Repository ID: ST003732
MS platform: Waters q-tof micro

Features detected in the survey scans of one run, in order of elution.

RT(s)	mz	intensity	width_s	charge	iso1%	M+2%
296	806.509	4.7e3	3	-	-	-
296	778.574	1.7e3	2	-	-	-
296	109.969	1.4e3	1	-	-	-
297	706.582	1.4e3	1	-	-	-
297	793.550	1.7e3	2	-	-	-
298	688.528	6.7e3	3	1	35	-
298	889.650	2.5e3	2	-	-	-
298	722.553	1.8e3	1	-	-	-
298	792.588	2.2e3	2	-	-	-
298	722.561	2.0e3	1	-	-	-
298	837.544	1.4e3	2	-	-	-
298	658.544	5.9e3	3	-	-	-
298	606.555	3.0e3	4	-	-	-
298	782.505	2.7e3	4	-	-	-
299	742.527	2.8e3	4	-	-	-
299	789.608	7.1e3	3	-	-	-
299	802.578	4.6e3	2	1	44	-
299	710.594	2.3e3	1	-	-	-
299	803.575	2.0e3	2	-	-	-
299	756.487	1.9e3	4	-	-	-
299	764.580	1.8e3	3	-	-	-
299	780.588	1.3e3	2	-	-	-
299	818.605	7.3e3	3	1	43	-
299	684.556	4.8e3	3	1	46	-
299	917.612	2.5e3	3	1	49	-
299	789.534	2.0e3	2	-	-	-
299	783.509	1.7e3	2	-	-	-
299	728.610	1.7e3	3	-	-	-
299	339.290	1.6e3	3	-	-	-
299	313.274	2.3e3	4	1	29	-
299	714.544	1.9e3	6	-	-	-
299	934.644	1.8e3	2	-	-	-
299	763.522	1.6e3	4	-	-	-
299	657.582	6.8e3	2	1	36	-
299	728.570	5.3e3	1	-	-	-
299	784.613	4.4e3	4	-	-	-
299	689.516	1.4e3	1	-	-	-
300	759.610	5.9e3	5	-	-	-
300	814.551	3.4e3	3	1	54	-
300	841.581	3.3e3	5	-	-	-
300	788.529	3.1e3	4	-	-	-
300	848.644	1.8e3	3	-	-	-
300	508.281	1.6e3	3	-	-	-
300	710.589	1.4e3	1	-	-	-
300	844.637	1.3e3	4	-	-	-
300	799.547	6.0e3	1	1	53	26
300	846.639	5.3e3	3	-	-	-
300	792.600	4.5e3	2	-	-	-
300	537.536	4.2e3	2	1	33	-
300	635.542	3.0e3	3	-	-	-
300	764.549	3.7e3	6	-	-	-
300	757.623	3.4e3	2	-	-	-
300	842.594	3.2e3	3	-	-	-
300	859.602	3.0e3	2	-	-	-
300	392.291	2.0e3	2	-	-	-
300	490.496	1.9e3	2	-	-	-
300	876.646	1.6e3	5	-	-	-
300	634.543	1.6e3	3	-	-	-
300	789.544	1.5e3	3	-	-	-
300	832.583	1.3e3	4	-	-	-
301	810.659	4.4e3	6	-	-	-
301	785.627	2.3e3	4	-	-	-
301	637.555	2.0e3	4	-	-	-
301	877.645	1.5e3	1	-	-	-
301	708.513	1.5e3	5	-	-	-
301	816.625	5.9e3	3	-	-	-
301	816.570	4.9e3	2	-	-	-
301	810.610	2.9e3	3	-	-	-
301	765.556	1.7e3	4	-	-	-
301	703.570	1.6e3	4	-	-	-
302	512.314	8.3e3	3	1	33	-
302	806.572	3.9e3	4	1	57	-
302	817.585	3.0e3	4	-	-	-
302	829.671	1.5e3	3	-	-	-
302	513.312	2.6e3	2	-	-	-
302	522.527	2.4e3	2	1	41	-
302	389.305	5.8e3	3	1	31	-
302	562.519	4.9e3	2	1	36	-
302	850.574	3.8e3	3	-	-	-
302	522.522	2.5e3	2	1	38	-
302	736.569	1.5e3	3	-	-	-
302	850.630	6.1e3	4	-	-	-
302	756.590	3.4e3	2	-	-	-
302	763.596	2.1e3	6	-	-	-
302	818.599	1.6e3	2	1	43	-
302	742.568	1.5e3	2	-	-	-
302	870.667	1.4e3	2	1	64	-
303	783.575	7.5e3	6	1	35	-
303	390.314	1.5e3	1	-	-	-
303	832.658	1.4e3	1	-	-	-
303	837.544	1.3e3	2	-	-	-
303	777.553	5.5e3	1	-	-	-
303	756.559	4.1e3	4	-	-	-
303	823.598	2.6e3	1	-	-	-
303	850.640	4.4e3	2	1	65	-
303	773.578	2.1e3	1	-	-	-
303	851.568	1.7e3	2	-	-	-
304	804.614	1.4e3	2	1	64	-
304	811.672	3.4e3	3	-	-	-
304	786.533	2.6e3	1	1	35	-
304	762.528	2.5e3	5	1	50	-
304	850.567	2.5e3	1	-	-	-
304	860.616	8.9e3	3	1	59	-
304	772.577	8.4e3	1	-	-	-
304	757.549	3.9e3	2	-	-	-
304	793.559	2.4e3	3	-	-	-
304	839.555	1.9e3	7	-	-	-
304	798.649	4.2e3	2	-	-	-
304	866.653	3.5e3	3	1	18	-
304	813.541	2.8e3	6	-	-	-
304	890.590	1.6e3	1	-	-	-
305	841.569	2.8e3	3	1	74	30
305	876.580	2.1e3	3	1	53	19
305	149.023	1.7e3	8	-	-	-
305	808.585	5.5e3	3	-	-	-
305	846.605	3.9e3	3	1	63	-
305	836.539	3.4e3	3	-	-	-
305	818.583	1.7e3	1	-	-	-
305	865.571	1.5e3	3	1	69	-
305	759.619	1.5e3	1	-	-	-
305	812.539	7.6e3	6	-	-	-
305	746.533	2.8e3	1	-	-	-
305	788.543	2.6e3	5	1	48	-
305	810.585	2.5e3	3	-	-	-
306	816.570	3.5e3	3	-	-	-
306	864.565	3.0e3	4	-	-	-
306	706.536	2.3e3	4	1	47	-
306	814.547	3.0e3	4	-	-	-
306	832.633	1.7e3	2	-	-	-
306	1155.882	1.4e3	2	-	-	-
306	866.666	2.3e3	1	-	-	-
306	804.647	2.2e3	2	-	-	-
306	577.527	1.8e3	5	-	-	-
306	837.601	1.6e3	3	-	-	-
306	848.652	5.8e3	4	1	59	-
306	825.646	4.2e3	2	-	-	-
306	888.649	7.4e3	3	1	62	37
306	844.622	5.4e3	2	1	56	-
306	837.556	2.2e3	4	-	-	-
306	765.566	1.5e3	4	-	-	-
307	719.534	3.9e3	2	-	-	-
307	834.634	1.5e3	1	-	-	-
307	750.617	8.8e3	3	1	15	-
307	818.603	7.9e3	3	1	53	-
307	839.565	2.1e3	2	-	-	-
307	1126.050	3.7e3	3	1	94	30
307	763.610	1.8e3	3	-	-	-
307	590.495	1.8e3	3	-	-	-
307	1141.888	1.7e3	4	2	99	-
307	747.117	1.6e3	2	-	-	-
307	810.634	5.3e3	4	-	-	-
307	776.552	3.5e3	3	-	-	-
307	764.559	2.4e3	2	1	57	-
307	721.517	1.5e3	2	2	71	-
307	849.674	1.4e3	2	-	-	-
307	1129.875	1.4e3	2	-	-	-
308	719.547	4.6e3	3	-	-	-
308	1128.883	3.7e3	3	2	71	-
308	1115.374	2.1e3	3	-	-	-
308	516.515	5.5e3	2	1	40	-
308	613.556	2.7e3	3	-	-	-
308	721.236	1.8e3	2	2	86	-
308	753.086	1.3e3	2	-	-	-
308	653.553	3.7e3	3	1	45	-
308	1115.875	3.1e3	2	2	96	-
308	721.088	2.1e3	2	-	-	-
309	816.560	8.1e3	3	1	45	-
309	718.526	2.4e3	1	-	-	-
309	764.550	1.8e3	1	-	-	-
309	759.557	6.3e3	3	-	-	-
309	810.564	3.5e3	4	1	54	-
309	837.575	2.8e3	2	-	-	-
309	1141.393	1.7e3	3	-	-	-
309	746.670	5.7e3	4	-	-	-
309	747.536	1.9e3	4	-	-	-
309	862.629	7.4e3	4	1	53	-
309	1128.382	2.6e3	3	-	-	-
309	813.538	1.3e3	2	-	-	-
309	776.594	7.2e3	2	-	-	-
309	836.568	5.3e3	1	-	-	-
309	886.619	1.8e3	2	1	75	-
309	846.646	1.7e3	1	1	39	-
310	784.561	1.0e4	3	-	-	-
310	828.641	3.9e3	8	1	23	-
310	816.552	3.8e3	3	-	-	-
310	811.661	2.5e3	1	-	-	-
310	914.666	1.4e3	3	-	-	-
310	718.586	3.9e3	3	-	-	-
310	631.567	1.4e3	4	-	-	-
310	803.621	1.4e3	1	-	-	-
310	784.633	3.5e3	1	-	-	-
310	735.570	1.9e3	3	-	-	-
310	886.632	1.9e3	5	1	73	-
310	842.595	1.5e3	2	-	-	-
310	846.632	1.4e3	3	-	-	-
310	804.592	8.4e3	3	1	57	20
310	876.590	4.1e3	3	1	54	45
310	836.551	3.5e3	3	-	-	-
310	756.580	3.0e3	2	-	-	-
310	686.573	2.7e3	3	-	-	-
310	839.552	1.7e3	7	-	-	-
310	928.602	1.3e3	3	1	63	-
311	660.558	9.6e3	3	1	45	-
311	629.552	9.2e3	3	1	49	-
311	800.551	7.2e3	3	1	64	24
311	808.589	6.5e3	3	-	-	-
311	484.284	3.6e3	3	-	-	-
311	637.558	2.8e3	3	1	55	-
311	617.519	1.8e3	1	-	-	-
311	393.291	1.8e3	3	-	-	-
311	338.342	1.6e3	4	-	-	-
311	719.588	1.5e3	2	-	-	-
311	846.657	1.4e3	2	-	-	-
311	634.543	7.9e3	3	1	41	-
311	392.293	5.7e3	3	-	-	-
311	643.532	2.9e3	3	1	47	-
311	840.562	2.8e3	3	-	-	-
312	612.545	2.9e3	3	-	-	-
312	639.497	2.6e3	3	-	-	-
312	788.548	2.3e3	4	-	-	-
312	681.492	1.7e3	3	-	-	-
312	687.576	1.6e3	3	-	-	-
312	662.566	1.5e3	2	-	-	-
312	811.615	1.4e3	3	-	-	-
312	775.544	8.7e3	3	1	39	-
312	361.275	2.6e3	3	-	-	-
312	708.524	2.5e3	3	-	-	-
312	655.567	2.0e3	3	-	-	-
312	763.538	1.5e3	4	-	-	-
312	681.483	1.8e3	2	-	-	-
312	822.623	1.1e4	2	1	57	-
312	818.570	3.7e3	2	-	-	-
312	617.547	2.3e3	2	-	-	-
312	836.642	2.1e3	2	-	-	-
313	750.541	4.4e3	6	-	-	-
313	816.578	2.9e3	3	-	-	-
313	633.580	2.2e3	2	-	-	-
313	811.593	1.9e3	1	-	-	-
313	902.585	1.8e3	2	-	-	-
313	666.517	1.8e3	1	-	-	-
313	565.520	1.5e3	1	-	-	-
313	390.278	3.5e3	4	-	-	-
313	718.557	3.1e3	2	-	-	-
313	850.577	3.0e3	2	1	50	-
313	816.620	1.4e3	2	-	-	-
313	285.243	7.8e3	3	1	20	-
313	535.525	5.9e3	3	-	-	-
313	523.473	8.3e3	2	1	35	-
313	755.549	7.3e3	2	-	-	-
313	735.569	4.8e3	3	-	-	-
313	558.510	3.7e3	2	-	-	-
313	592.534	3.1e3	3	-	-	-
313	756.562	2.6e3	3	-	-	-
313	698.511	2.5e3	3	1	59	-
313	751.544	2.2e3	4	-	-	-
313	436.284	1.9e3	4	1	32	-
313	736.559	1.5e3	3	-	-	-
314	820.620	1.1e4	4	1	55	-
314	563.465	7.9e3	2	1	37	7
314	811.642	7.6e3	2	-	-	-
314	804.578	2.9e3	4	-	-	-
314	561.525	1.0e4	3	1	41	-
314	364.262	8.7e3	3	1	19	-
314	462.298	5.3e3	3	1	28	-
314	790.633	4.6e3	2	-	-	-
314	792.607	1.5e3	2	-	-	-
314	536.533	1.4e3	2	-	-	-
314	591.535	9.5e3	3	-	-	-
314	340.293	3.9e3	3	1	19	-
314	818.581	3.2e3	1	-	-	-
314	746.512	3.1e3	4	1	45	18
314	579.438	2.3e3	2	-	-	-
314	559.512	1.7e3	3	-	-	-
314	832.622	1.5e3	3	-	-	-
314	842.593	3.5e3	5	1	45	-
314	1141.017	1.6e3	2	1	52	-
314	818.553	1.6e3	3	-	-	-
314	736.542	1.5e3	2	-	-	-
314	846.602	5.0e3	2	1	63	-
314	745.556	4.4e3	2	-	-	-
314	836.544	2.5e3	3	1	61	-
314	740.498	2.5e3	3	-	-	-
314	776.551	1.9e3	1	-	-	-
314	594.515	1.6e3	4	-	-	-
315	852.647	9.5e3	4	1	57	21
315	567.499	5.7e3	3	1	42	-
315	664.459	5.4e3	6	1	26	-
315	848.616	3.2e3	4	-	-	-
315	746.499	2.0e3	4	-	-	-
315	836.534	1.8e3	4	-	-	-
315	1155.970	2.5e3	2	1	76	-
315	721.509	2.1e3	3	1	51	-
315	577.513	2.0e3	3	-	-	-
315	802.568	1.9e3	1	-	-	-
315	524.542	5.9e3	2	1	30	-
315	706.558	4.8e3	2	-	-	-
315	1181.990	2.5e3	2	1	73	29
315	338.343	2.0e3	4	-	-	-
315	736.558	1.4e3	1	-	-	-
315	593.517	5.5e3	3	-	-	-
315	775.632	4.5e3	3	-	-	-
315	149.024	2.8e3	8	-	-	-
315	638.571	2.4e3	2	-	-	-
315	606.560	1.3e3	2	-	-	-
316	848.652	8.3e3	2	1	50	17
316	576.509	5.2e3	4	-	-	-
316	708.511	2.7e3	3	1	48	-
316	718.566	1.7e3	2	-	-	-
316	806.594	1.7e3	4	-	-	-
316	761.620	7.6e3	5	-	-	-
316	783.566	1.9e3	2	-	-	-
316	824.641	6.2e3	2	-	-	-
316	563.541	2.4e3	4	-	-	-
316	912.646	1.4e3	2	1	66	-
316	820.600	9.1e3	2	1	50	-
316	730.571	7.0e3	9	1	35	-
316	886.631	3.8e3	3	1	55	-
316	102.128	1.9e3	7	-	-	-
316	722.583	1.8e3	1	-	-	-
316	872.688	1.5e3	2	-	-	-
316	862.578	1.4e3	2	-	-	-
316	847.688	1.3e3	2	-	-	-
317	852.585	5.5e3	2	1	63	-
317	904.605	3.4e3	2	1	46	-
317	613.558	1.9e3	5	1	45	-
317	812.531	1.7e3	1	1	75	-
317	803.573	1.6e3	2	-	-	-
317	844.574	1.5e3	3	-	-	-
317	776.558	6.1e3	2	1	52	-
317	791.555	4.2e3	4	-	-	-
317	814.547	2.1e3	8	-	-	-
317	844.589	1.8e3	2	1	50	-
317	878.587	8.2e3	3	1	55	-
317	808.611	3.3e3	1	-	-	-
317	807.633	2.6e3	3	1	65	-
317	793.596	2.4e3	1	-	-	-
317	895.567	1.4e3	3	-	-	-
317	840.572	5.4e3	6	1	40	-
317	678.544	1.0e4	2	1	40	14
317	820.580	6.6e3	2	-	-	-
317	793.630	1.7e3	3	-	-	-
318	853.647	2.0e3	3	-	-	-
318	758.609	4.7e3	2	-	-	-
318	800.601	3.2e3	1	-	-	-
318	759.567	2.4e3	1	-	-	-
318	655.568	1.1e4	3	1	53	15
318	834.550	2.2e3	2	1	48	75
318	789.439	1.6e3	2	-	-	-
318	789.755	1.3e3	2	-	-	-
319	788.681	6.5e3	6	-	-	-
319	916.679	1.7e3	2	-	-	-
319	789.531	2.0e3	3	-	-	-
319	804.593	3.9e3	3	1	69	-
319	554.554	2.6e3	1	1	43	-
319	853.580	2.3e3	4	-	-	-
319	804.609	3.1e3	3	-	-	-
319	802.558	1.5e3	4	-	-	-
319	593.517	1.5e3	2	-	-	-
320	827.638	6.1e3	2	1	33	-
320	337.275	3.4e3	4	1	28	-
320	763.118	2.2e3	1	-	-	-
320	733.596	2.1e3	2	-	-	-
320	576.509	1.7e3	2	-	-	-
320	1179.888	1.4e3	2	-	-	-
320	758.587	7.2e3	2	-	-	-
320	763.263	1.6e3	2	2	63	-
320	800.559	6.7e3	7	1	47	-
320	1178.891	2.6e3	2	2	83	-
320	601.520	1.9e3	4	-	-	-
320	679.433	1.7e3	3	-	-	-
320	758.606	4.2e3	1	-	-	-
320	787.592	2.7e3	4	-	-	-
320	1178.385	1.7e3	3	2	174	-
320	740.560	1.7e3	3	-	-	-
320	838.552	1.6e3	1	-	-	-
320	820.665	1.5e3	3	-	-	-
320	798.092	1.4e3	2	-	-	-
320	794.582	2.3e3	2	1	52	-
320	789.539	2.2e3	4	-	-	-
321	793.562	4.5e3	2	-	-	-
321	637.560	2.5e3	4	-	-	-
321	763.528	1.8e3	2	-	-	-
321	795.096	1.7e3	1	-	-	-
321	629.550	7.0e3	3	1	53	15
321	774.612	1.8e3	3	-	-	-
321	789.291	1.0e4	2	1	20	-
321	1191.396	3.5e3	4	2	125	-
321	789.450	2.3e3	2	-	-	-
321	790.083	1.7e3	2	-	-	-
321	789.377	1.6e3	5	2	151	-
321	808.094	1.5e3	5	-	-	-
321	385.275	1.4e3	3	-	-	-
322	811.100	2.3e3	6	-	-	-
323	846.653	9.9e3	5	1	62	-
323	781.615	6.9e3	3	-	-	-
323	814.547	2.1e3	2	-	-	-
323	829.577	1.4e3	5	-	-	-
323	768.581	4.0e3	1	-	-	-
323	894.573	1.4e3	2	-	-	-
323	895.571	1.5e3	5	1	48	-
